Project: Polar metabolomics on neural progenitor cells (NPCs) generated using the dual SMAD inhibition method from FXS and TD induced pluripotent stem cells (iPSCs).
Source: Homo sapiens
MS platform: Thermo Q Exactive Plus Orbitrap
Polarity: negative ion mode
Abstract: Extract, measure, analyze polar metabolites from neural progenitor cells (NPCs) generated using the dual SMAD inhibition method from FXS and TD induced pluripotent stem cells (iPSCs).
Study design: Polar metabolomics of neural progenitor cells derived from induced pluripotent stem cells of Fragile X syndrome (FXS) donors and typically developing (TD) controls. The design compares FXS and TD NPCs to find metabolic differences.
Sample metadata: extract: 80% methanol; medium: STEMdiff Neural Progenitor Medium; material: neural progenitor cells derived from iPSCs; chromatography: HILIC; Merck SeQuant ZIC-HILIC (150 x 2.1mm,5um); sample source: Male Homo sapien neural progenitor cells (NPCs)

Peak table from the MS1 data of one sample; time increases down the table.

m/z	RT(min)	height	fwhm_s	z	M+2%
325.184	9.74	3.3e5	50	-	-
165.018	9.74	1.9e5	14	-	-
96.959	9.77	6.1e5	11	-	-
96.965	9.77	3.8e5	11	-	-
434.865	9.77	2.7e5	16	-	-
454.839	9.77	2.0e5	15	-	-
308.099	9.77	2.0e5	9	-	-
74.023	9.79	1.3e6	179	-	-
236.902	9.79	8.2e5	32	-	-
80.964	9.79	8.2e5	30	-	-
230.104	9.79	2.9e5	6	1	-
423.162	9.79	2.1e5	20	-	-
168.040	9.79	2.1e5	10	-	-
119.035	9.79	1.6e5	17	-	-
387.010	9.79	2.2e5	10	-	-
289.033	9.81	8.8e5	10	1	-
122.975	9.81	5.6e5	10	-	-
188.057	9.81	4.4e5	20	-	-
147.030	9.81	3.3e5	23	-	-
159.030	9.81	3.0e5	21	-	-
211.073	9.81	2.5e5	20	-	-
149.054	9.81	2.4e5	21	-	-
169.051	9.81	2.3e5	23	-	-
394.846	9.81	1.9e5	13	-	-
201.089	9.81	1.5e5	20	-	-
172.070	9.81	1.5e5	10	-	-
228.089	9.84	3.7e5	14	-	-
185.046	9.84	2.4e5	20	-	-
203.067	9.84	2.2e5	10	-	-
625.946	9.84	2.9e5	4	-	-
312.978	9.84	2.4e5	13	-	-
535.038	9.87	6.5e5	9	1	5
391.967	9.87	2.9e5	9	-	-
293.990	9.87	2.8e5	10	-	-
196.012	9.89	1.3e6	10	-	-
182.056	9.89	2.1e5	20	-	-
123.038	9.89	1.8e5	11	-	-
603.966	9.89	1.5e5	15	-	-
152.985	9.91	3.2e5	11	-	-
423.023	9.91	2.7e5	10	1	-
76.987	9.91	1.5e5	24	-	-
392.904	9.91	1.5e5	11	-	-
625.936	9.93	8.4e5	12	1	-
723.912	9.93	4.2e5	17	-	-
264.474	9.93	3.9e5	11	-	-
282.020	9.94	1.0e6	10	2	-
328.937	9.94	2.8e5	13	-	-
545.969	9.96	8.1e5	11	1	16
134.046	9.96	5.7e5	29	-	-
516.973	9.96	2.8e5	9	2	-
403.999	9.96	2.7e5	13	1	-
546.504	9.96	2.2e5	8	-	-
685.008	9.96	1.9e5	17	-	-
182.046	9.96	1.8e5	11	-	-
506.027	9.96	1.7e5	13	-	-
144.019	9.96	1.7e5	11	-	-
346.948	9.96	1.6e5	17	-	-
627.934	9.96	1.5e5	11	1	-
390.955	9.98	2.0e5	14	-	-
587.031	9.98	1.6e5	11	-	-
272.000	10.01	3.8e5	11	-	-
189.051	10.03	6.9e5	13	-	-
289.116	10.03	7.6e5	10	1	-
387.093	10.03	1.7e5	9	-	-
362.051	10.08	2.9e5	10	-	-
170.046	10.08	1.9e5	30	-	-
314.880	10.08	3.8e5	13	-	-
317.099	10.10	2.3e5	9	-	-
412.883	10.10	2.2e5	14	-	-
319.044	10.10	4.0e5	12	1	-
536.069	10.10	3.3e5	10	1	-
132.029	10.12	1.2e6	10	-	-
426.012	10.12	3.6e5	7	1	-
241.012	10.15	2.8e5	7	-	-
416.966	10.15	1.7e5	7	-	-
357.000	10.15	8.0e5	9	1	3
349.054	10.15	1.7e5	15	-	-
113.023	10.17	1.6e5	46	-	-
476.959	10.18	1.9e5	7	-	-
212.094	10.20	4.2e5	29	-	-
183.067	10.20	4.1e5	34	-	-
196.062	10.20	3.9e5	34	-	-
176.046	10.20	3.8e5	33	-	-
177.041	10.20	3.8e5	13	-	-
146.054	10.20	3.7e5	16	-	-
199.062	10.20	3.2e5	29	-	-
169.051	10.20	3.2e5	32	-	-
211.073	10.20	3.1e5	34	-	-
218.068	10.20	3.0e5	16	-	-
244.084	10.20	2.9e5	3	-	-
232.084	10.20	2.8e5	7	-	-
155.035	10.20	2.8e5	27	-	-
118.003	10.20	2.7e5	7	-	-
194.056	10.20	2.3e5	9	-	-
180.077	10.20	2.3e5	66	-	-
117.045	10.20	2.2e5	34	-	-
212.057	10.20	1.9e5	16	-	-
139.014	10.20	1.9e5	49	-	-
227.068	10.20	1.9e5	3	-	-
141.066	10.20	1.9e5	39	-	-
545.103	10.20	1.6e5	7	1	-
282.111	10.20	1.5e5	7	-	-
239.068	10.20	1.4e5	7	-	-
378.981	10.20	2.2e5	10	-	-
90.008	10.22	1.1e6	9	-	-
93.008	10.22	1.1e6	33	-	-
563.114	10.22	1.0e6	9	1	5
160.051	10.22	8.9e5	34	-	-
119.024	10.22	8.4e5	9	-	-
96.008	10.22	7.9e5	10	-	-
216.089	10.22	7.1e5	34	-	-
152.045	10.22	6.9e5	43	-	-
116.024	10.22	6.3e5	33	-	-
123.019	10.22	6.2e5	27	-	-
150.030	10.22	6.1e5	29	-	-
94.003	10.22	6.0e5	26	-	-
425.081	10.22	5.6e5	10	1	8
158.046	10.22	5.6e5	33	-	-
120.019	10.22	5.5e5	16	-	-
188.057	10.22	5.2e5	43	-	-
213.089	10.22	5.1e5	9	-	-
147.030	10.22	5.0e5	16	-	-
117.020	10.22	4.9e5	7	-	-
200.094	10.22	4.2e5	43	-	-
205.072	10.22	4.2e5	34	-	-
200.057	10.22	4.1e5	33	-	-
159.030	10.22	3.8e5	7	-	-
135.066	10.22	3.7e5	16	-	-
203.057	10.22	3.6e5	33	-	-
204.088	10.22	3.6e5	34	-	-
104.024	10.22	3.3e5	7	-	-
115.014	10.22	3.1e5	9	-	-
151.061	10.22	2.9e5	10	-	-
176.082	10.22	2.6e5	13	-	-
190.061	10.22	2.6e5	27	-	-
217.073	10.22	2.6e5	34	-	-
219.088	10.22	2.1e5	29	-	-
185.046	10.22	2.0e5	13	-	-
147.055	10.22	2.0e5	43	-	-
182.046	10.22	2.0e5	34	-	-
79.029	10.22	2.0e5	29	-	-
212.074	10.22	1.9e5	288	-	-
167.057	10.22	1.8e5	11	-	-
106.036	10.22	1.8e5	7	-	-
72.992	10.22	1.7e5	17	-	-
126.018	10.22	1.7e5	16	-	-
180.041	10.22	1.7e5	7	-	-
164.065	10.22	1.7e5	9	-	-
207.088	10.22	1.7e5	29	-	-
158.054	10.22	1.7e5	9	-	-
172.070	10.22	1.6e5	17	-	-
156.056	10.24	4.0e5	26	-	-
241.084	10.24	3.5e5	7	-	-
188.093	10.24	2.8e5	36	-	-
223.073	10.24	2.6e5	6	-	-
189.041	10.24	2.5e5	34	-	-
182.056	10.24	2.4e5	9	-	-
220.084	10.24	2.1e5	9	-	-
144.019	10.24	1.9e5	13	-	-
192.077	10.24	1.8e5	33	-	-
197.083	10.24	1.6e5	26	-	-
164.071	10.24	1.5e5	40	-	-
207.052	10.24	1.4e5	19	-	-
443.017	10.27	1.2e6	13	1	6
151.037	10.27	1.1e6	10	2	-
185.154	10.27	1.5e5	43	-	-
461.027	10.27	1.0e6	13	-	-
607.175	10.27	9.4e5	8	1	7
521.022	10.27	3.1e5	10	1	-
629.157	10.27	2.3e5	9	1	-
459.066	10.27	1.8e5	9	1	-
275.089	10.27	1.8e5	13	-	-
226.035	10.27	1.4e5	10	-	-
325.065	10.29	8.5e5	10	1	-
423.043	10.29	7.9e5	10	1	-
146.045	10.29	6.8e5	14	-	-
130.032	10.29	4.7e5	10	-	-
569.239	10.29	2.5e5	14	1	-
615.260	10.29	2.2e5	15	-	-
473.082	10.29	2.1e5	11	-	-
96.008	10.31	8.1e5	11	-	-
629.276	10.31	3.3e5	14	1	9
255.100	10.31	2.9e5	6	-	-
220.084	10.31	2.1e5	11	-	-
462.030	10.31	1.7e5	13	-	-
188.082	10.31	1.6e5	6	-	-
132.039	10.31	1.6e5	6	-	-
445.025	10.32	2.0e5	11	-	-
89.013	10.34	3.9e5	34	-	-
117.019	10.34	3.7e5	9	-	-
158.035	10.34	2.9e5	43	-	-
149.035	10.34	2.8e5	33	-	-
155.045	10.34	2.6e5	29	-	-
206.068	10.34	1.5e5	17	-	-
149.082	10.34	1.5e5	33	-	-
126.018	10.34	1.4e5	24	-	-
203.093	10.36	3.3e5	43	-	-
118.003	10.36	2.5e5	14	-	-
143.035	10.36	2.3e5	17	-	-
148.062	10.36	2.0e5	20	-	-
149.008	10.39	3.1e5	11	-	-
76.003	10.39	3.0e5	19	-	-
80.964	10.41	4.6e5	29	-	-
76.987	10.41	2.0e5	20	-	-
136.014	10.41	1.5e5	17	-	-
434.865	10.41	1.5e5	22	-	-
174.946	10.43	1.1e6	26	-	-
130.050	10.43	1.8e5	63	-	-
218.104	10.43	1.8e5	20	-	-
261.073	10.43	1.5e5	10	-	-
271.057	10.44	8.0e5	9	1	-
314.880	10.44	2.6e5	20	-	-
387.046	10.44	1.9e5	9	-	-
336.888	10.46	2.4e5	23	-	-
393.073	10.46	4.2e5	10	1	4
387.035	10.48	1.6e5	7	-	-
252.924	10.51	4.4e5	21	-	-
117.020	10.51	3.6e5	13	-	-
118.950	10.51	2.7e5	46	-	-
136.961	10.51	2.4e5	43	-	-
150.970	10.51	1.8e5	9	-	-
216.915	10.51	1.6e5	43	-	-
356.862	10.51	1.6e5	25	-	-
187.073	10.51	1.5e5	19	-	-
152.926	10.51	1.4e5	22	-	-
158.943	10.53	2.6e5	29	-	-
168.040	10.53	2.3e5	33	-	-
129.029	10.53	2.0e5	36	-	-
238.910	10.53	1.7e5	22	-	-
164.057	10.53	1.6e5	17	-	-
338.067	10.55	3.5e5	9	1	-
176.941	10.55	2.1e5	24	-	-
259.013	10.55	1.6e5	33	-	-
205.035	10.58	1.8e5	13	-	-
220.899	10.58	1.5e5	28	-	-
136.948	10.60	3.5e5	30	-	-
312.891	10.60	1.9e5	23	-	-
390.982	10.60	1.6e5	9	1	-
330.902	10.60	1.4e5	20	-	-
209.030	10.63	3.7e5	12	-	-
165.040	10.63	3.5e5	16	-	-
234.914	10.63	3.0e5	23	-	-
313.004	10.63	2.3e5	13	-	-
94.037	10.63	1.8e5	290	-	-
332.969	10.63	2.3e5	12	1	-
226.942	10.65	1.6e5	10	-	-
322.930	10.67	2.2e5	9	-	-
166.974	10.70	1.4e6	10	-	-
88.987	10.70	7.9e5	11	-	-
244.952	10.70	4.5e5	9	-	-
288.950	10.70	2.6e5	9	-	-
318.095	10.70	1.5e5	10	1	-
135.030	10.72	3.1e5	6	-	-
753.084	10.72	1.5e5	10	-	-
588.076	10.75	5.8e5	11	1	5
305.571	10.75	5.5e5	10	-	-
731.101	10.75	2.6e5	14	-	-
655.111	10.75	2.0e5	10	-	-
210.972	10.75	1.9e5	11	-	-
122.032	10.75	1.4e5	53	-	-
633.128	10.75	1.4e6	10	1	8
246.062	10.75	7.3e5	8	1	-
275.089	10.75	5.0e5	7	1	-
243.062	10.75	1.7e5	9	-	-
228.051	10.77	2.0e5	8	-	-
667.065	10.79	4.3e5	10	1	48
306.067	10.79	1.9e5	9	2	-
261.073	10.80	1.2e6	9	1	2
709.115	10.82	4.3e5	13	1	-
132.029	10.82	1.7e5	11	-	-
404.044	10.84	3.1e5	9	1	7
275.018	10.84	3.1e5	10	-	-
270.925	10.85	1.8e5	7	-	-
345.025	10.86	7.2e5	6	1	-
194.936	10.86	7.0e5	9	-	-
252.915	10.86	4.2e5	6	-	-
401.051	10.86	4.0e5	7	1	-
348.903	10.86	2.9e5	7	1	10
138.970	10.86	2.6e5	10	-	-
76.987	10.86	1.5e5	6	-	-
174.937	10.89	1.3e6	9	-	-
98.955	10.89	1.2e6	9	-	-
117.020	10.89	4.8e5	14	-	-
254.904	10.89	2.5e5	7	-	-
215.093	10.89	2.4e5	14	-	-
97.958	10.89	2.2e5	9	-	-
98.963	10.89	1.8e5	7	-	-
197.083	10.89	1.5e5	11	-	-
222.078	10.89	1.5e5	3	-	-
214.109	10.89	1.5e5	10	-	-
216.909	10.91	6.9e5	9	-	-
118.941	10.91	4.5e5	10	-	-
216.919	10.91	3.8e5	10	-	-
196.923	10.91	3.6e5	6	-	-
182.963	10.91	1.5e5	52	-	-
251.962	10.92	6.5e5	11	2	-
129.018	10.94	1.1e6	6	-	-
85.028	10.94	6.5e5	7	-	-
158.126	10.94	1.4e5	7	-	-
402.995	10.94	3.6e5	13	1	-
602.909	10.94	3.0e5	10	1	14
288.987	10.94	2.5e5	6	-	-
504.930	10.96	1.1e6	12	1	16
191.028	10.96	3.3e5	6	-	-
164.071	10.96	1.6e5	10	-	-
442.017	10.96	1.9e5	14	-	-
86.023	10.98	1.1e6	136	-	-
191.010	10.98	6.2e5	11	-	-
225.089	10.98	4.7e5	10	-	-
203.057	10.98	4.5e5	14	-	-
76.003	10.98	4.4e5	11	-	-
132.019	10.98	3.8e5	14	-	-
226.073	10.98	3.7e5	3	-	-
255.100	10.98	3.3e5	3	-	-
218.068	10.98	3.1e5	14	-	-
148.062	10.98	2.8e5	13	-	-
206.068	10.98	2.6e5	11	-	-
143.035	10.98	2.6e5	16	-	-
170.046	10.98	2.5e5	14	-	-
127.014	10.98	2.3e5	14	-	-
137.054	10.98	2.3e5	16	-	-
182.046	10.98	2.1e5	26	-	-
118.003	10.98	1.9e5	14	-	-
168.077	10.98	1.8e5	14	-	-
123.066	10.98	1.8e5	17	-	-
124.014	10.98	1.7e5	14	-	-
187.098	10.98	1.7e5	85	-	-
156.041	10.98	1.7e5	14	-	-
85.003	10.98	1.6e5	6	-	-
220.084	10.98	1.6e5	3	-	-
109.003	10.98	1.6e5	6	-	-
215.068	10.98	1.6e5	13	-	-
295.996	10.98	1.6e5	23	-	-
192.077	10.98	1.5e5	13	-	-
167.045	10.98	1.5e5	13	-	-
217.084	10.98	1.4e5	13	-	-
293.997	11.01	5.2e5	24	-	-
125.071	11.01	1.5e5	78	-	-
371.975	11.01	3.9e5	27	-	-
450.949	11.01	3.3e5	23	1	-
230.999	11.03	4.7e5	10	-	-
212.989	11.03	4.2e5	11	-	-
217.016	11.03	2.9e5	14	-	-
252.982	11.03	1.4e5	10	-	-
213.001	11.06	2.5e5	13	-	-
310.979	11.06	2.4e5	11	-	-
126.988	11.06	1.5e5	7	-	-
87.007	11.08	9.1e5	23	-	-
191.029	11.08	5.2e5	7	-	-
296.983	11.08	2.8e5	14	-	-
143.070	11.08	2.2e5	260	-	-
103.039	11.08	1.9e5	82	-	-
185.154	11.08	1.5e5	7	-	-
339.992	11.10	1.1e6	14	-	-
117.019	11.10	4.4e5	6	-	-
168.077	11.10	1.9e5	7	-	-
195.052	11.10	1.6e5	11	-	-
123.038	11.10	1.6e5	27	-	-
154.086	11.10	1.5e5	40	-	-
121.003	11.10	1.5e5	9	-	-
138.066	11.13	7.9e5	30	-	-
213.089	11.13	4.5e5	32	-	-
146.054	11.13	4.2e5	13	-	-
199.062	11.13	3.5e5	29	-	-
262.057	11.13	2.6e5	13	-	-
158.054	11.13	2.1e5	26	-	-
136.014	11.13	2.0e5	11	-	-
132.039	11.13	1.9e5	32	-	-
170.046	11.13	1.9e5	10	-	-
172.070	11.13	1.8e5	52	-	-
108.032	11.13	1.6e5	19	-	-
101.034	11.13	1.6e5	16	-	-
96.044	11.13	1.6e5	53	-	-
152.082	11.13	1.5e5	11	-	-
360.971	11.15	1.1e6	17	1	3
168.990	11.15	7.5e5	14	-	-
678.986	11.15	2.4e5	10	-	-
118.003	11.15	2.2e5	10	-	-
700.968	11.15	2.2e5	10	-	-
259.023	11.15	2.0e5	14	-	-
478.922	11.15	1.5e5	15	1	-
192.077	11.15	1.5e5	10	-	-
153.066	11.15	1.4e5	13	-	-
458.949	11.16	4.0e5	20	1	-
398.956	11.16	3.9e5	14	1	-
340.993	11.16	3.5e5	15	1	-
480.931	11.18	1.7e5	19	-	-
164.071	11.18	1.6e5	32	-	-
215.057	11.18	1.6e5	10	-	-
144.019	11.18	1.5e5	27	-	-
199.097	11.18	1.4e5	96	-	-
205.035	11.20	2.6e5	10	-	-
604.071	11.22	4.7e5	10	1	-
251.470	11.23	2.0e5	13	2	-
137.071	11.25	1.5e5	26	-	-
481.978	11.25	1.1e6	13	1	3
254.913	11.27	2.8e5	19	-	-
174.946	11.32	6.6e5	79	-	-
369.000	11.32	3.2e5	13	1	-
238.910	11.32	1.7e5	49	-	-
